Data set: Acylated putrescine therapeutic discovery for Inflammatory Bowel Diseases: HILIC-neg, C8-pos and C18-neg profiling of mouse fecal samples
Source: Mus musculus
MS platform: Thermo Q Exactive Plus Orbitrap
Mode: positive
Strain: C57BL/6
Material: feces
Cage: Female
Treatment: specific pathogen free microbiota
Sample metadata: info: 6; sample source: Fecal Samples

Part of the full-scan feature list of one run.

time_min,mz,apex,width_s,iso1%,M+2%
4.63,251.046,1.5e6,6,11,-
4.63,565.406,4.8e5,6,-,-
4.63,542.891,1.2e6,5,13,-
4.64,498.363,1.5e6,8,49,-
4.64,608.930,1.3e6,5,39,-
4.64,652.454,7.7e5,6,75,-
4.64,346.331,4.8e5,3,20,-
4.65,392.315,1.0e6,4,25,-
4.65,455.313,5.2e5,5,34,-
4.66,379.284,1.4e6,3,27,-
4.66,520.376,1.1e6,6,61,-
4.66,269.247,5.6e5,9,19,-
4.66,682.954,4.7e5,5,69,-
4.67,295.226,5.2e5,5,-,-
4.67,476.373,4.8e5,5,36,-
4.67,335.258,4.7e5,3,-,-
4.67,443.315,3.9e5,4,-,-
4.67,462.357,1.4e6,4,35,-
4.67,671.537,5.9e5,3,45,-
4.67,457.239,3.7e5,4,35,-
4.67,445.331,3.7e5,6,39,-
4.67,455.193,3.0e5,5,-,-
4.68,387.205,6.4e5,4,17,-
4.68,452.284,5.1e5,4,-,-
4.68,335.298,4.5e5,4,-,-
4.68,393.222,4.0e5,4,-,-
4.68,243.232,3.5e5,4,-,-
4.68,401.221,3.4e5,4,-,-
4.68,685.482,3.1e5,2,37,-
4.68,351.231,9.8e5,6,23,-
4.68,261.221,5.5e5,4,-,-
4.68,634.472,4.8e5,3,-,-
4.68,644.437,3.5e5,3,24,-
4.68,469.319,3.3e5,5,-,-
4.69,359.295,4.8e5,4,-,-
4.69,578.901,3.0e5,7,-,-
4.69,644.526,3.0e5,3,41,-
4.69,360.291,1.7e6,4,21,-
4.69,630.511,1.4e6,3,48,9
4.69,229.216,1.1e6,4,20,-
4.69,345.279,5.4e5,4,-,-
4.69,653.478,5.0e5,3,-,-
4.69,384.259,3.9e5,6,24,-
4.69,629.514,3.7e5,2,-,-
4.69,343.264,3.6e5,4,-,-
4.69,657.448,3.2e5,3,-,-
4.70,409.331,6.4e5,4,-,-
4.70,329.249,4.0e5,4,-,-
4.70,392.287,3.3e5,48,-,-
4.70,365.246,3.0e5,5,27,-
4.70,422.311,3.3e5,7,-,-
4.71,328.321,1.2e6,4,26,-
4.71,241.216,3.5e5,5,-,-
4.71,512.415,1.6e6,8,26,7
4.71,301.274,1.1e6,4,19,-
4.71,521.343,9.0e5,4,18,-
4.71,556.387,6.4e5,6,-,-
4.71,227.200,6.1e5,4,15,-
4.71,578.400,5.3e5,6,33,-
4.71,310.310,4.5e5,4,23,-
4.71,600.412,3.9e5,5,76,-
4.71,339.220,3.3e5,3,-,-
4.71,336.310,7.7e5,6,20,-
4.71,363.310,6.2e5,7,20,-
4.71,379.238,3.7e5,5,27,-
4.72,536.338,7.8e5,3,34,-
4.72,345.237,7.3e5,5,19,-
4.72,350.303,4.9e5,4,-,-
4.72,427.266,4.1e5,9,-,-
4.72,380.337,1.5e6,7,23,-
4.72,275.258,9.5e5,6,-,-
4.72,319.284,6.6e5,6,-,-
4.72,384.310,5.7e5,11,-,-
4.72,407.208,3.8e5,4,-,-
4.73,415.284,5.4e5,4,37,-
4.73,666.449,4.9e5,4,67,-
4.73,556.888,3.7e5,6,50,-
4.75,558.379,7.8e5,3,36,-
4.75,530.347,3.3e5,4,-,-
4.76,511.286,9.6e5,3,32,-
4.76,542.328,9.6e5,4,-,-
4.76,527.316,9.2e5,4,-,-
4.76,569.339,7.3e5,4,-,-
4.76,351.180,5.3e5,4,29,-
4.76,584.395,5.3e5,3,34,-
4.76,600.468,4.2e5,8,-,-
4.76,689.962,4.1e5,5,-,-
4.76,456.332,3.7e5,7,-,-
4.76,426.357,8.1e5,6,32,-
4.76,556.442,7.5e5,8,-,-
4.76,467.279,5.4e5,4,40,-
4.76,986.598,4.5e5,3,69,27
4.76,533.267,3.4e5,3,42,-
4.76,479.313,3.4e5,10,-,-
4.76,541.332,3.3e5,3,-,-
4.76,523.245,1.1e6,3,32,14
4.77,329.268,5.6e5,4,25,-
4.77,690.463,3.0e5,5,-,-
4.78,428.337,7.7e5,9,-,-
4.78,487.339,4.4e5,4,32,-
4.78,351.250,9.5e5,5,21,-
4.78,472.363,6.6e5,8,35,-
4.78,681.977,4.6e5,5,49,-
4.79,363.196,3.5e5,6,31,-
4.80,399.358,5.5e5,7,-,-
4.80,387.287,4.6e5,4,29,-
4.80,659.964,8.5e5,6,43,-
4.80,365.305,1.0e6,5,24,-
4.81,681.475,5.8e5,7,-,-
4.81,615.437,1.8e6,6,65,-
4.81,571.411,1.7e6,6,26,-
4.81,637.450,1.6e6,6,71,-
4.81,659.463,1.1e6,6,32,-
4.81,711.975,4.9e5,5,33,-
4.81,312.362,3.9e5,4,27,-
4.81,441.335,3.2e5,5,36,-
4.81,485.359,3.2e5,7,34,-
4.82,481.329,8.7e5,3,33,-
4.82,311.256,6.5e5,7,21,-
4.83,571.912,1.1e6,6,-,-
4.83,527.384,7.8e5,7,59,-
4.83,712.477,3.6e5,5,29,-
4.83,616.440,4.5e5,6,-,-
4.84,549.397,8.2e5,6,71,-
4.84,390.267,7.7e5,4,-,-
4.84,449.154,6.1e5,11,26,-
4.86,358.331,4.0e5,4,-,-
4.87,374.303,1.8e6,7,23,-
4.87,410.374,3.8e5,6,22,-
4.87,518.322,1.2e6,3,25,5
4.87,629.432,3.9e5,6,-,-
4.88,501.355,5.9e5,10,-,-
4.89,607.421,4.8e5,6,74,-
4.89,314.341,1.1e6,4,23,-
4.89,454.292,6.4e5,4,24,-
4.89,585.408,5.0e5,7,64,-
4.90,695.470,3.9e5,6,81,-
4.91,408.344,8.6e5,6,27,-
4.91,386.362,7.0e5,8,29,-
4.91,417.336,5.0e5,8,-,-
4.91,443.350,4.5e5,10,-,-
4.91,285.221,3.7e5,5,-,-
4.91,393.300,4.3e5,4,35,-
4.92,296.219,7.4e5,15,-,-
4.92,376.318,1.2e6,9,-,-
4.92,280.263,7.4e5,6,20,-
4.93,718.983,3.9e5,5,71,-
4.95,568.366,4.2e5,3,36,-
4.95,552.333,3.1e5,7,-,-
4.96,421.335,1.0e6,6,17,-
4.96,334.295,9.8e5,3,21,-
4.96,374.363,5.5e5,4,25,-
4.96,693.527,4.1e5,3,46,-
4.96,710.496,5.9e5,5,-,-
4.96,430.389,7.2e5,4,29,-
4.96,732.546,3.3e5,3,23,-
4.96,701.513,3.2e5,3,-,-
4.96,344.315,3.0e5,7,33,-
4.97,412.322,1.6e6,4,-,-
4.97,666.470,1.3e6,6,77,-
4.97,397.310,8.2e5,7,-,-
4.97,738.532,5.6e5,3,-,-
4.97,403.305,3.1e5,5,32,-
4.97,734.573,1.1e6,2,53,16
4.97,688.985,7.6e5,5,48,-
4.97,309.278,7.4e5,4,22,-
4.97,421.272,7.2e5,5,-,-
4.97,439.236,5.5e5,4,23,-
4.97,438.394,5.1e5,4,36,-
4.97,411.327,4.6e5,5,-,-
4.97,327.289,4.4e5,4,21,-
4.97,775.600,4.3e5,3,53,22
4.97,507.224,3.4e5,4,-,-
4.97,748.589,3.2e5,2,48,-
4.97,483.408,3.1e5,14,-,-
4.97,295.225,3.0e5,5,-,-
4.97,494.351,2.9e5,5,101,-
4.98,281.247,6.8e5,4,22,-
4.98,740.996,4.7e5,5,80,-
4.98,392.313,4.3e5,7,27,-
4.98,410.326,4.2e5,1,-,-
4.98,265.252,4.1e5,4,-,-
4.98,504.315,3.7e5,3,32,-
4.98,445.253,3.6e5,4,28,-
4.98,644.457,1.5e6,6,75,-
4.98,731.543,6.3e5,3,-,-
4.98,413.325,4.6e5,4,-,-
4.99,688.483,8.3e5,6,-,-
4.99,394.243,7.5e5,6,-,-
4.99,469.292,4.0e5,5,30,-
4.99,417.278,3.6e5,7,-,-
4.99,479.676,3.4e5,6,-,-
4.99,526.431,7.9e5,10,28,-
4.99,570.457,4.3e5,11,-,-
5.00,438.379,1.7e6,11,31,-
5.00,482.405,1.3e6,11,-,-
5.00,403.262,1.1e6,9,25,-
5.00,401.266,6.3e5,4,-,-
5.00,556.405,5.7e5,7,57,-
5.00,645.461,4.7e5,6,-,-
5.00,710.998,4.0e5,5,-,-
5.00,402.267,3.6e5,6,-,-
5.00,600.431,1.7e6,6,61,-
5.00,394.352,1.4e6,9,25,-
5.00,350.326,7.9e5,8,-,-
5.00,465.000,3.1e5,5,-,-
5.00,400.378,3.1e5,4,-,-
5.00,578.418,7.8e5,6,29,-
5.00,377.324,4.1e5,11,-,-
5.00,333.300,4.0e5,11,-,-
5.02,578.920,5.3e5,7,42,-
5.02,465.334,5.2e5,6,28,-
5.03,304.284,3.5e5,13,-,-
5.03,449.154,3.0e5,11,-,-
5.03,394.277,7.7e5,5,27,-
5.03,322.271,4.4e5,4,-,-
5.03,437.303,4.3e5,3,21,-
5.03,289.273,4.0e5,18,-,-
5.04,300.289,1.9e6,5,18,-
5.04,459.344,1.8e6,5,32,-
5.04,368.259,4.2e5,9,23,-
5.04,438.365,4.1e5,4,-,-
5.05,413.303,7.9e5,8,28,-
5.05,385.378,1.3e6,4,30,-
5.05,328.266,8.6e5,11,-,-
5.05,435.347,7.1e5,7,34,-
5.05,346.277,6.4e5,7,-,-
5.05,636.441,4.9e5,6,65,-
5.05,309.240,4.8e5,6,25,-
5.05,433.331,3.4e5,4,36,-
5.05,453.153,3.1e5,6,-,-
5.06,437.362,1.6e6,5,-,-
5.06,325.271,1.5e6,5,18,-
5.06,379.320,6.9e5,4,27,-
5.06,658.453,3.5e5,5,-,-
5.06,724.491,3.0e5,6,-,-
5.06,614.429,4.4e5,6,-,-
5.06,371.101,3.4e5,6,-,-
5.07,595.403,3.7e5,3,43,-
5.07,317.188,3.3e5,3,32,-
5.08,323.195,1.4e6,4,18,-
5.08,317.179,1.2e6,5,22,-
5.08,617.385,5.7e5,3,39,-
5.08,320.258,5.2e5,5,24,-
5.08,238.067,3.4e5,11,-,-
5.08,614.930,3.2e5,6,-,-
5.08,511.520,1.2e6,4,38,7
5.08,287.305,5.4e5,6,19,-
5.08,469.346,1.4e6,5,28,-
5.08,533.502,4.8e5,4,42,-
5.09,391.320,1.7e6,8,26,5
5.09,237.075,7.4e5,11,-,-
5.09,385.166,6.5e5,5,-,-
5.10,491.328,8.0e5,6,30,-
5.10,354.336,6.8e5,6,27,-
5.10,428.373,8.0e5,4,29,-
5.11,455.334,1.4e6,5,25,-
5.11,423.326,4.3e5,7,36,-
5.13,608.522,6.3e5,5,40,10
5.14,372.347,4.6e5,10,24,-
5.14,484.682,3.0e5,5,-,-
5.14,270.279,1.2e6,4,-,-
5.14,427.303,4.9e5,4,25,-
5.14,770.016,3.5e5,6,75,-
5.15,480.404,3.0e5,5,-,-
5.16,431.352,1.3e6,5,32,-
5.16,449.303,5.9e5,5,33,-
5.16,739.517,4.4e5,6,40,-
5.16,484.348,4.3e5,5,-,-
5.17,567.352,1.0e6,4,-,-
5.17,651.465,1.7e6,5,70,-
5.17,673.980,8.9e5,6,-,-
5.17,717.504,8.0e5,7,-,-
5.17,466.389,7.3e5,6,-,-
5.17,469.672,4.5e5,4,-,-
5.17,513.364,4.0e5,5,-,-
5.17,499.023,3.8e5,5,79,-
5.17,501.298,3.6e5,4,35,-
5.17,349.237,3.6e5,4,-,-
5.17,379.262,1.4e6,2,19,-
5.17,266.172,5.5e5,4,-,-
5.17,397.273,5.0e5,4,-,-
5.17,441.299,3.9e5,7,-,-
5.17,658.474,3.4e5,3,-,-
5.18,480.344,1.4e6,3,30,-
5.18,709.539,1.1e6,3,45,-
5.18,695.491,1.0e6,6,81,-
5.18,483.224,5.3e5,3,-,-
5.18,485.271,5.0e5,2,27,-
5.18,629.452,1.4e6,5,32,-
5.18,399.326,1.3e6,3,-,-
5.18,718.006,5.4e5,5,-,-
5.18,470.007,4.1e5,4,-,-
5.18,417.335,3.3e5,2,-,-
5.18,461.304,3.3e5,2,-,-
5.19,673.478,1.4e6,6,33,-
5.19,421.253,1.3e6,3,-,-
5.19,607.439,1.3e6,5,24,-
5.19,452.373,1.1e6,5,-,-
5.19,700.589,1.1e6,2,59,-
5.19,480.316,9.2e5,3,-,-
5.19,728.603,9.2e5,3,-,-
5.19,401.341,5.9e5,3,-,-
5.19,371.295,5.7e5,2,-,-
5.19,497.239,4.1e5,2,-,-
5.19,699.592,4.0e5,1,-,-
5.19,359.315,3.3e5,90,-,-
5.19,353.283,9.4e5,2,-,-
5.19,416.239,5.1e5,3,-,-
5.19,479.316,4.2e5,3,-,-
5.20,429.252,1.3e6,10,24,-
5.20,652.469,7.6e5,5,-,-
5.20,357.280,1.6e6,11,-,-
5.20,607.941,6.9e5,4,-,-
5.21,1043.787,1.1e6,3,53,-
5.21,637.305,7.4e5,1,-,-
5.21,482.360,6.7e5,3,-,-
5.21,387.326,9.8e5,4,-,-
5.22,370.243,1.5e6,8,-,-
5.22,460.342,7.6e5,3,-,-
5.23,338.341,7.9e5,14,-,-
5.24,762.504,1.2e6,4,-,-
5.25,735.484,9.0e5,2,-,-
5.25,314.258,1.8e6,4,-,-
5.25,685.028,1.6e6,3,-,-
5.25,760.532,1.2e6,6,-,-
5.26,759.528,1.4e6,6,-,-
5.26,409.309,1.3e6,9,-,-
5.26,351.319,1.8e6,5,-,-
5.26,314.296,1.6e6,2,-,-
5.26,709.509,7.8e5,3,-,-
5.27,637.305,1.4e6,3,-,-
5.27,416.239,9.2e5,3,-,-
5.27,356.275,9.1e5,5,-,-
5.27,413.305,8.5e5,6,-,-
5.27,352.321,7.8e5,3,-,-
5.28,443.315,1.8e6,6,-,-
5.28,712.514,1.5e6,7,-,-
5.28,511.359,5.2e5,3,-,-
5.29,707.502,1.1e6,8,-,-
5.29,1043.789,9.6e5,3,97,-
5.29,421.253,1.2e6,5,-,-
5.29,715.516,3.6e5,2,-,-
5.30,282.279,1.3e6,7,-,-
5.30,650.539,3.8e5,2,-,-
5.30,401.341,4.3e5,3,-,-
5.30,442.307,3.8e5,2,-,-
5.30,460.342,3.7e5,2,-,-
5.30,356.352,3.6e5,3,-,-
5.31,371.295,6.6e5,5,-,-
5.31,701.593,5.1e5,3,-,-
5.31,503.695,5.6e5,3,91,-
5.32,328.267,3.1e5,3,-,-
5.32,711.593,6.5e5,3,-,-
5.32,526.314,3.1e5,1,-,-
5.33,747.027,6.7e5,5,-,-
5.33,480.316,6.2e5,4,-,-
5.33,700.589,1.0e6,4,-,-
5.33,489.354,6.1e5,2,-,-
5.33,397.273,3.9e5,4,-,-
5.33,553.379,3.8e5,5,-,-
5.33,566.349,1.6e6,3,32,-
5.33,387.326,1.4e6,5,-,-
5.33,389.326,1.0e6,4,-,-
5.33,266.256,9.6e5,5,-,-
5.33,247.242,7.4e5,5,-,-
5.33,540.447,4.3e5,3,-,-
5.33,518.371,4.2e5,3,101,-
5.33,485.271,4.2e5,5,-,-
5.33,474.344,3.9e5,2,-,-
5.33,438.244,3.0e5,4,-,-
5.34,393.336,1.8e6,5,33,-
5.34,680.988,1.0e6,6,-,-
5.34,725.014,8.0e5,4,-,-
5.34,506.360,4.1e5,5,-,-
5.34,303.289,3.7e5,5,-,-
5.35,388.341,7.5e5,3,30,-
5.35,283.263,6.9e5,5,-,-
5.35,414.338,5.2e5,2,-,-
5.35,680.487,1.5e6,6,-,-
5.35,658.473,1.2e6,6,-,-
5.35,724.513,9.5e5,5,-,-
5.35,702.499,9.4e5,5,97,-
5.35,467.279,5.4e5,4,-,-
5.35,568.389,3.2e5,5,-,-
5.36,614.447,4.0e5,4,86,-
5.36,400.322,8.1e5,3,28,-
5.36,489.020,5.3e5,4,-,-
5.36,951.694,3.2e5,2,49,-
5.36,399.327,3.1e5,3,-,-
5.37,464.313,1.3e6,4,32,-
5.37,655.488,1.1e6,6,-,-
5.37,649.471,1.1e6,4,40,-
5.37,716.549,8.0e5,5,-,-
5.37,330.337,5.0e5,33,-,-
5.37,681.489,3.9e5,5,44,-
5.37,353.237,3.6e5,6,-,-
5.37,353.248,7.0e5,3,-,-
5.37,508.377,3.4e5,3,-,-
5.37,658.975,8.5e5,5,47,-
